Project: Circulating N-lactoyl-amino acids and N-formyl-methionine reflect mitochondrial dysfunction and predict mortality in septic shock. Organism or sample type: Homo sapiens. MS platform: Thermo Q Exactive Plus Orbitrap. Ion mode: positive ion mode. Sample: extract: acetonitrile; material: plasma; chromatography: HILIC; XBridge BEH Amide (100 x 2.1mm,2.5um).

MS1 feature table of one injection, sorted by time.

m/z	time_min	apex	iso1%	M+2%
813.999	5.82	1.5e6	56	-
650.494	5.82	1.5e6	47	-
638.012	5.82	1.1e6	-	-
937.003	5.82	9.0e5	56	-
960.964	5.82	6.3e5	70	-
902.923	5.82	4.0e5	-	-
93.667	5.82	3.4e5	-	-
843.520	5.82	2.8e5	-	-
691.496	5.84	1.5e6	-	-
720.016	5.84	1.5e6	-	-
907.983	5.84	1.3e6	26	-
867.984	5.84	1.3e6	-	-
896.003	5.84	1.2e6	-	-
732.498	5.84	1.1e6	-	-
336.986	5.84	8.6e5	-	-
274.975	5.84	8.2e5	-	-
679.515	5.84	6.2e5	-	-
84.556	5.84	6.1e5	-	-
356.978	5.84	5.3e5	-	-
704.980	5.84	5.3e5	-	-
78.107	5.84	5.2e5	-	-
251.983	5.84	4.4e5	-	-
87.218	5.84	3.6e5	-	-
597.511	5.84	3.6e5	-	-
241.029	5.84	3.0e5	-	-
599.937	5.84	2.7e5	-	-
87.749	5.84	2.7e5	-	-
609.493	5.86	1.5e6	44	-
267.110	5.86	1.1e6	-	-
785.479	5.86	1.1e6	-	-
773.499	5.86	9.3e5	-	-
90.977	5.86	7.3e5	-	-
761.517	5.86	5.4e5	-	-
989.985	5.86	4.9e5	-	-
662.975	5.86	4.6e5	-	-
252.993	5.86	4.5e5	-	-
582.995	5.86	4.2e5	-	-
633.954	5.86	3.9e5	-	-
774.000	5.86	3.5e5	-	-
108.249	5.86	2.4e5	-	-
524.953	5.86	1.8e5	-	-
251.137	5.88	1.3e6	-	-
333.139	5.88	6.9e5	-	-
269.045	5.88	3.3e5	-	-
123.003	5.88	3.1e5	-	-
128.946	5.88	2.8e5	-	-
973.947	5.88	2.7e5	-	-
541.951	5.88	2.6e5	-	-
625.017	5.89	1.5e6	-	-
152.032	5.89	1.3e6	-	-
84.044	5.89	1.2e6	-	-
707.020	5.89	1.2e6	-	-
765.062	5.89	1.1e6	-	-
207.014	5.89	1.1e6	-	-
543.014	5.89	9.4e5	-	-
529.010	5.89	9.0e5	-	-
611.013	5.89	8.7e5	-	-
847.064	5.89	8.0e5	-	-
663.996	5.89	7.9e5	37	-
693.017	5.89	7.3e5	-	-
269.145	5.89	6.7e5	-	-
377.028	5.89	6.3e5	-	-
789.022	5.89	6.2e5	-	-
488.010	5.89	6.1e5	-	-
459.031	5.89	5.7e5	-	-
622.996	5.89	5.7e5	-	-
371.020	5.89	5.2e5	-	-
634.975	5.89	3.6e5	-	-
105.002	5.89	3.5e5	-	-
603.034	5.89	2.9e5	-	-
540.991	5.91	7.2e5	-	-
581.993	5.91	6.9e5	-	-
745.998	5.91	6.5e5	33	-
424.151	5.91	4.8e5	-	-
187.015	5.91	1.8e5	-	-
128.950	5.93	8.9e5	-	-
358.179	5.93	8.7e5	-	-
446.133	5.93	8.0e5	-	-
380.161	5.93	7.7e5	-	-
282.043	5.93	6.5e5	-	-
105.007	5.93	3.1e5	-	-
169.980	5.93	2.7e5	-	-
528.053	5.93	2.5e5	-	-
156.077	5.95	1.6e6	-	-
268.848	5.95	6.1e5	-	-
920.464	5.95	5.5e5	-	-
104.980	5.95	5.1e5	-	-
128.904	5.95	2.4e5	-	-
269.039	5.95	1.8e5	-	-
109.060	5.97	1.3e6	-	-
314.020	5.97	1.2e6	-	-
399.033	5.97	1.1e6	-	-
87.977	5.97	7.9e5	-	-
257.009	5.97	7.8e5	-	-
481.036	5.97	7.8e5	-	-
340.991	5.97	7.8e5	-	-
563.039	5.97	7.0e5	-	-
232.017	5.97	6.4e5	-	-
422.994	5.97	5.3e5	-	-
106.050	5.97	5.3e5	-	-
364.047	5.97	4.3e5	-	-
504.997	5.97	3.6e5	-	-
269.031	5.97	3.0e5	-	-
278.944	5.97	2.9e5	-	-
268.962	5.97	2.9e5	-	-
290.159	5.99	7.9e5	-	-
197.065	5.99	7.9e5	-	-
133.061	5.99	7.2e5	-	-
416.127	5.99	5.2e5	-	-
175.083	5.99	4.9e5	-	-
478.025	5.99	4.8e5	-	-
423.034	5.99	4.2e5	-	-
756.959	5.99	2.9e5	-	-
669.003	5.99	2.9e5	-	-
281.009	5.99	2.8e5	-	-
212.972	5.99	2.6e5	-	-
362.095	6.01	1.6e6	-	-
296.066	6.01	1.1e6	-	-
155.043	6.01	9.2e5	-	-
128.948	6.01	9.0e5	-	-
341.031	6.01	7.7e5	-	-
259.028	6.01	7.6e5	-	-
332.106	6.01	3.9e5	-	-
686.937	6.01	2.6e5	-	-
250.102	6.03	1.5e6	-	-
109.026	6.03	3.6e5	-	-
780.921	6.03	2.1e5	-	-
261.046	6.05	1.4e6	-	-
217.082	6.05	1.2e6	-	-
239.064	6.05	1.0e6	-	-
321.017	6.05	8.8e5	-	-
340.882	6.05	2.2e5	-	-
534.410	6.05	2.0e5	-	-
130.958	6.07	1.0e6	-	-
104.982	6.07	6.4e5	-	-
604.433	6.07	4.9e5	-	-
105.007	6.07	3.3e5	-	-
451.906	6.07	3.2e5	-	-
955.904	6.07	3.2e5	-	-
768.939	6.07	2.3e5	-	-
128.937	6.07	2.1e5	-	-
926.883	6.07	2.1e5	-	-
317.924	6.07	2.0e5	-	-
639.874	6.07	1.7e5	-	-
128.959	6.09	1.1e6	-	-
832.900	6.09	9.5e5	-	-
510.449	6.09	8.1e5	-	-
646.912	6.09	6.2e5	-	-
253.999	6.09	6.2e5	-	-
657.415	6.09	4.0e5	-	-
844.881	6.09	2.1e5	-	-
168.946	6.11	1.6e6	-	-
296.009	6.11	1.3e6	-	-
270.977	6.11	1.3e6	-	-
176.103	6.11	1.2e6	-	-
384.073	6.11	1.2e6	-	-
586.891	6.11	9.1e5	-	-
302.070	6.11	8.8e5	-	-
104.957	6.11	7.7e5	-	-
504.888	6.11	7.4e5	-	-
466.076	6.11	5.6e5	-	-
548.079	6.11	4.8e5	-	-
159.077	6.11	4.5e5	-	-
318.900	6.11	4.1e5	-	-
296.918	6.11	3.7e5	-	-
885.882	6.11	2.5e5	-	-
739.913	6.11	2.5e5	-	-
903.425	6.11	2.4e5	-	-
156.042	6.11	2.4e5	-	-
598.871	6.11	2.2e5	-	-
680.874	6.11	2.1e5	-	-
648.891	6.11	2.0e5	-	-
105.065	6.11	1.7e5	-	-
697.915	6.12	1.0e6	-	-
367.121	6.12	7.2e5	-	-
294.939	6.12	6.4e5	-	-
914.903	6.12	6.0e5	-	-
226.976	6.12	4.1e5	-	-
780.420	6.12	3.9e5	-	-
698.417	6.12	3.2e5	-	-
874.403	6.12	2.4e5	-	-
510.936	6.12	2.2e5	-	-
668.894	6.14	1.2e6	-	-
849.940	6.14	1.2e6	-	-
518.966	6.14	1.1e6	-	-
633.454	6.14	1.0e6	-	-
779.918	6.14	8.6e5	-	-
820.920	6.14	8.0e5	-	-
520.920	6.14	7.2e5	-	-
75.444	6.14	7.1e5	-	-
427.945	6.14	5.1e5	-	-
469.448	6.14	4.7e5	-	-
481.429	6.14	4.4e5	94	-
821.420	6.14	3.5e5	-	-
766.928	6.14	3.1e5	-	-
996.906	6.14	2.6e5	-	-
803.879	6.14	2.4e5	-	-
199.990	6.14	1.9e5	-	-
123.003	6.14	1.9e5	-	-
71.658	6.14	1.9e5	-	-
488.943	6.14	1.6e5	-	-
580.472	6.16	1.4e6	42	-
498.469	6.16	1.4e6	31	-
704.953	6.16	1.3e6	17	-
621.474	6.16	1.2e6	-	-
128.949	6.16	1.2e6	-	-
350.979	6.16	1.0e6	-	-
738.917	6.16	9.7e5	-	-
615.912	6.16	9.3e5	-	-
674.455	6.16	9.2e5	52	-
972.945	6.16	9.2e5	22	-
943.925	6.16	9.1e5	-	-
931.943	6.16	7.9e5	-	-
902.923	6.16	7.8e5	-	-
797.460	6.16	7.6e5	-	-
768.439	6.16	7.5e5	-	-
949.987	6.16	7.1e5	-	-
826.481	6.16	7.0e5	56	-
879.463	6.16	7.0e5	-	-
861.922	6.16	6.9e5	-	-
486.488	6.16	6.7e5	-	-
172.980	6.16	6.7e5	-	-
269.022	6.16	6.4e5	-	-
756.459	6.16	6.3e5	72	-
645.435	6.16	6.1e5	126	-
662.976	6.16	5.6e5	-	-
727.437	6.16	5.4e5	127	-
522.430	6.16	5.2e5	-	-
78.107	6.16	5.1e5	-	-
187.010	6.16	4.1e5	-	-
684.926	6.16	4.1e5	-	-
961.466	6.16	4.0e5	-	-
862.423	6.16	3.3e5	-	-
774.000	6.16	2.9e5	-	-
664.998	6.16	2.7e5	-	-
868.957	6.16	2.6e5	-	-
73.551	6.16	2.2e5	-	-
669.395	6.16	2.1e5	-	-
377.946	6.16	1.9e5	-	-
796.959	6.18	1.6e6	-	-
650.494	6.18	1.4e6	-	-
919.964	6.18	1.3e6	-	-
786.954	6.18	1.1e6	-	-
228.022	6.18	1.1e6	-	-
592.452	6.18	1.0e6	43	-
660.964	6.18	9.9e5	-	-
720.015	6.18	9.5e5	-	-
802.018	6.18	9.2e5	48	-
773.500	6.18	9.0e5	-	-
715.457	6.18	8.6e5	-	-
551.451	6.18	8.5e5	35	-
838.462	6.18	7.4e5	63	-
432.974	6.18	7.3e5	-	-
814.500	6.18	6.6e5	54	-
609.994	6.18	6.6e5	-	-
742.967	6.18	6.4e5	-	-
517.990	6.18	6.3e5	-	-
269.149	6.18	5.8e5	-	-
810.917	6.18	4.3e5	-	-
950.962	6.18	4.3e5	-	-
268.948	6.18	4.3e5	-	-
966.023	6.18	3.5e5	-	-
457.467	6.18	3.5e5	-	-
187.083	6.18	3.4e5	-	-
990.487	6.18	3.3e5	-	-
944.425	6.18	3.1e5	-	-
129.003	6.18	2.8e5	-	-
952.941	6.18	2.6e5	-	-
93.667	6.18	2.5e5	-	-
178.009	6.18	2.4e5	-	-
628.959	6.18	2.1e5	-	-
268.934	6.18	2.1e5	-	-
96.329	6.18	1.9e5	-	-
776.990	6.18	1.6e5	-	-
351.222	6.18	1.6e5	-	-
961.967	6.18	1.5e5	-	-
80.769	6.18	1.5e5	-	-
785.479	6.20	9.7e5	-	-
268.848	6.20	5.0e5	-	-
563.431	6.20	3.9e5	-	-
932.445	6.20	3.4e5	-	-
186.908	6.20	3.1e5	-	-
105.008	6.20	2.8e5	-	-
556.008	6.20	2.8e5	-	-
884.522	6.20	2.2e5	-	-
569.494	6.20	1.9e5	-	-
896.002	6.22	1.1e6	26	-
638.012	6.22	1.0e6	-	-
268.975	6.22	7.8e5	-	-
937.003	6.22	7.4e5	-	-
850.442	6.22	5.5e5	-	-
978.007	6.22	5.4e5	-	-
809.441	6.22	5.0e5	-	-
873.901	6.22	4.2e5	-	-
720.516	6.22	4.0e5	-	-
896.503	6.22	3.9e5	72	-
638.513	6.22	3.6e5	-	-
984.925	6.22	3.1e5	-	-
646.937	6.22	1.9e5	-	-
662.475	6.24	1.4e6	-	-
855.001	6.24	1.3e6	16	-
813.999	6.24	1.2e6	-	-
907.983	6.24	1.2e6	-	-
732.498	6.24	9.2e5	-	-
458.970	6.24	7.0e5	-	-
105.029	6.24	6.2e5	-	-
855.501	6.24	6.2e5	-	-
186.911	6.24	4.5e5	-	-
843.520	6.24	4.3e5	-	-
444.985	6.24	4.0e5	-	-
937.504	6.24	4.0e5	-	-
824.970	6.24	2.5e5	-	-
308.990	6.24	2.3e5	-	-
600.018	6.24	1.7e5	-	-
524.953	6.24	1.5e5	-	-
572.962	6.24	1.4e5	-	-
460.924	6.26	6.4e5	-	-
542.928	6.26	5.7e5	-	-
715.957	6.26	5.7e5	-	-
739.417	6.26	5.4e5	-	-
333.956	6.26	5.0e5	-	-
128.960	6.26	4.0e5	-	-
706.933	6.26	3.9e5	-	-
788.935	6.26	2.8e5	-	-
399.927	6.26	2.8e5	-	-
833.902	6.26	2.7e5	-	-
169.980	6.26	2.2e5	-	-
518.987	6.26	1.4e5	-	-
504.888	6.28	1.2e6	-	-
586.891	6.28	1.1e6	-	-
438.916	6.28	1.1e6	-	-
225.035	6.28	8.9e5	-	-
422.885	6.28	8.2e5	-	-
356.913	6.28	7.5e5	-	-
318.900	6.28	7.5e5	-	-
400.903	6.28	5.5e5	-	-
378.921	6.28	4.8e5	-	-
564.909	6.28	4.5e5	-	-
482.907	6.28	4.4e5	-	-
340.882	6.28	3.9e5	-	-
106.972	6.28	3.5e5	-	-
216.970	6.28	3.1e5	-	-
520.945	6.28	3.0e5	-	-
272.957	6.28	2.6e5	-	-
208.939	6.28	2.0e5	-	-
156.948	6.28	1.7e5	-	-
464.996	6.30	1.4e6	-	-
198.085	6.30	1.4e6	-	-
463.016	6.30	1.2e6	29	-
486.978	6.30	1.1e6	-	-
200.176	6.30	6.6e5	-	-
140.068	6.30	5.9e5	-	-
545.019	6.30	5.7e5	-	-
503.009	6.30	5.1e5	-	-
194.988	6.30	4.8e5	-	-
146.118	6.30	4.7e5	-	-
371.000	6.30	1.4e5	-	-
443.014	6.32	1.2e6	-	-
244.079	6.32	8.3e5	-	-
261.145	6.32	7.8e5	-	-
441.034	6.32	7.0e5	-	-
717.056	6.32	6.9e5	55	40
739.037	6.32	4.5e5	44	35
134.081	6.32	4.1e5	-	-
375.005	6.32	3.0e5	-	-
229.130	6.32	1.5e5	-	-
779.030	6.32	1.5e5	-	-
396.987	6.32	1.3e5	-	-
259.061	6.32	1.2e5	-	-
673.091	6.34	1.5e6	44	35
695.073	6.34	1.0e6	48	34
227.064	6.34	7.5e5	-	-
176.103	6.34	6.3e5	-	-
159.077	6.34	5.4e5	-	-
155.043	6.34	5.0e5	-	-
148.061	6.34	3.7e5	-	-
186.124	6.34	3.4e5	13	-
353.023	6.34	3.3e5	-	-
159.113	6.34	2.8e5	-	-
285.070	6.34	2.8e5	-	-
86.097	6.34	2.6e5	-	-
165.051	6.34	2.1e5	-	-
310.101	6.34	2.0e5	-	-
109.060	6.34	1.9e5	-	-
187.072	6.34	1.8e5	-	-
272.124	6.34	1.4e5	-	-
263.056	6.34	1.4e5	-	-
289.072	6.34	1.3e5	-	-
78.765	6.34	1.3e5	-	-
120.066	6.34	1.2e5	-	-
228.135	6.34	1.2e5	-	-
271.090	6.34	1.1e5	-	-
229.050	6.34	9.1e4	-	-
358.180	6.34	8.6e4	-	-
381.079	6.35	1.1e6	15	5
376.142	6.35	1.0e6	-	-
205.082	6.35	4.1e5	-	-
288.119	6.35	4.1e5	13	-
227.139	6.35	3.5e5	-	-
367.121	6.35	3.2e5	-	-
